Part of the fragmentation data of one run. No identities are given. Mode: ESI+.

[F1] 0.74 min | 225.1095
major (over 30%): 225.109. minor (up to 10%): 70.066; 90.977; 93.070; 113.964; 121.909; 127.039; 130.979; 150.886; 156.975; 174.986; 180.066; 184.969; 208.943.

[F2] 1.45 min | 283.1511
major (over 30%): 283.151. moderate (10 to 30%): 164.920; 164.930. minor (up to 10%): 91.888; 118.142; 217.044.

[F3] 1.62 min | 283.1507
major (over 30%): 283.151. moderate (10 to 30%): 164.920. minor (up to 10%): 74.100; 118.861; 123.132; 125.008; 164.930; 192.945.

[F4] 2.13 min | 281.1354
major (over 30%): 281.135. moderate (10 to 30%): 126.091; 223.094. minor (up to 10%): 53.981; 69.070; 86.097; 90.977; 91.888; 223.105; 255.159.

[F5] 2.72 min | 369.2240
major (over 30%): 369.224. minor (up to 10%): 70.066; 91.889; 99.044; 103.964; 119.073; 135.080; 218.933; 294.812; 351.213; 352.215; 354.711; 358.020.

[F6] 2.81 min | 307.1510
major (over 30%): 307.151. moderate (10 to 30%): 99.044; 133.101. minor (up to 10%): 71.050; 107.086; 109.065; 123.081; 125.096; 127.075; 151.111; 153.090; 163.111; 167.067; 291.195.

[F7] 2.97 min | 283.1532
major (over 30%): 99.044; 283.152. moderate (10 to 30%): 71.050; 79.055; 85.040; 95.049; 97.065; 107.049; 121.101; 135.080; 145.101; 163.111; 173.096; 191.106.

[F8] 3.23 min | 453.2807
major (over 30%): 453.282. minor (up to 10%): 68.089; 79.112; 81.067; 81.916; 87.045; 91.887; 149.096; 380.727.

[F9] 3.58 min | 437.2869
major (over 30%): 437.286. moderate (10 to 30%): 91.888. minor (up to 10%): 63.012; 71.929; 81.070; 90.977; 98.950; 174.090; 236.776; 314.250.

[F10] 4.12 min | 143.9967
major (over 30%): 84.960; 100.112; 121.966. moderate (10 to 30%): 72.081; 79.018; 103.956; 114.115; 120.024; 122.019. minor (up to 10%): 58.066; 62.930; 70.013; 88.024; 102.971.

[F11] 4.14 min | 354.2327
major (over 30%): 354.233. minor (up to 10%): 56.914; 80.085; 81.070; 82.945; 90.977; 91.888; 138.848; 147.822; 209.754; 254.113; 258.894; 300.139; 308.900.

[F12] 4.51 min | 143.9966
major (over 30%): 84.960; 100.112; 121.966. moderate (10 to 30%): 62.930; 72.081; 79.018; 103.956; 114.115; 122.019. minor (up to 10%): 58.066; 70.013; 88.024; 102.970; 120.024.

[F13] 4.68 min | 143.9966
major (over 30%): 84.960; 100.112; 121.966. moderate (10 to 30%): 62.930; 72.081; 79.018; 103.956; 114.115; 122.019. minor (up to 10%): 58.066; 70.013; 88.024; 102.971; 120.024.

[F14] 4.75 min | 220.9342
major (over 30%): 90.977. moderate (10 to 30%): 164.930. minor (up to 10%): 55.935; 58.066; 67.055; 69.038; 77.968; 91.889; 95.968; 107.918; 115.060; 119.049; 131.096; 164.921.

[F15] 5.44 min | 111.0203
major (over 30%): 87.004; 88.005; 89.002; 97.010. moderate (10 to 30%): 77.999; 98.008. minor (up to 10%): 56.966; 60.045; 69.045; 70.066; 72.938; 83.061; 90.948; 96.010.

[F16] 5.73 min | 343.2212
major (over 30%): 105.034; 343.221. moderate (10 to 30%): 90.977; 91.055; 91.889; 163.075. minor (up to 10%): 62.982; 78.069; 83.019; 89.060; 95.086; 167.878; 246.984; 275.749.

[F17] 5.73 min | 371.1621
major (over 30%): 90.977; 371.162. moderate (10 to 30%): 236.906. minor (up to 10%): 72.885; 74.097; 79.926; 83.984; 91.888; 105.936; 158.964; 170.183; 275.880; 315.377; 322.187.

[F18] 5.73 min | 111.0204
major (over 30%): 87.004; 88.005; 89.002. moderate (10 to 30%): 77.999; 97.010; 98.008. minor (up to 10%): 69.045; 70.066; 72.938; 83.061; 96.010.

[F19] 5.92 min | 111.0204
major (over 30%): 87.004; 88.005; 89.002; 97.010. moderate (10 to 30%): 77.999; 96.010; 98.008. minor (up to 10%): 70.066; 72.938; 90.948.

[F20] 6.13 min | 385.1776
major (over 30%): 385.178. moderate (10 to 30%): 90.977; 91.889. minor (up to 10%): 155.073.

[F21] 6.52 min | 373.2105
major (over 30%): 90.977; 373.210. minor (up to 10%): 50.042; 55.926; 85.885; 101.027; 128.970; 218.814.

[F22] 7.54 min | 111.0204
major (over 30%): 88.005; 97.010. moderate (10 to 30%): 70.066; 89.002; 98.007. minor (up to 10%): 75.044.

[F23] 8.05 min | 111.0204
major (over 30%): 88.005; 89.002; 97.010. moderate (10 to 30%): 98.008. minor (up to 10%): 52.929; 63.993; 70.066; 83.963.

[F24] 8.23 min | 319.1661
major (over 30%): 319.166. moderate (10 to 30%): 184.889. minor (up to 10%): 61.031; 73.022; 90.977; 91.099; 171.104; 182.894; 185.856; 213.113; 252.876.

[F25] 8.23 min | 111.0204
major (over 30%): 88.005; 89.002; 97.010. moderate (10 to 30%): 98.008. minor (up to 10%): 69.045; 78.999.

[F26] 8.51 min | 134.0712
major (over 30%): 134.071. moderate (10 to 30%): 71.030. minor (up to 10%): 51.941; 62.024; 80.035; 83.038; 83.930; 88.022; 89.002; 90.001; 91.001; 99.006; 119.957; 126.955.

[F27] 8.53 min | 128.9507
major (over 30%): 87.004; 113.964. moderate (10 to 30%): 77.999. minor (up to 10%): 86.007; 96.010; 111.968.

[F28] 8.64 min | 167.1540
major (over 30%): 84.960. moderate (10 to 30%): 102.971; 167.154. minor (up to 10%): 120.981; 125.986; 143.997; 146.030.

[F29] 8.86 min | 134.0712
major (over 30%): 134.071. moderate (10 to 30%): 55.935; 90.948; 97.008; 106.992; 125.002. minor (up to 10%): 72.938; 88.022; 115.964; 126.956; 129.064.

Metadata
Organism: Homo sapiens
Acquired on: Q Exactive
Study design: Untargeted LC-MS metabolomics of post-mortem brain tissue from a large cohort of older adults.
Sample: material: brain tissue
Data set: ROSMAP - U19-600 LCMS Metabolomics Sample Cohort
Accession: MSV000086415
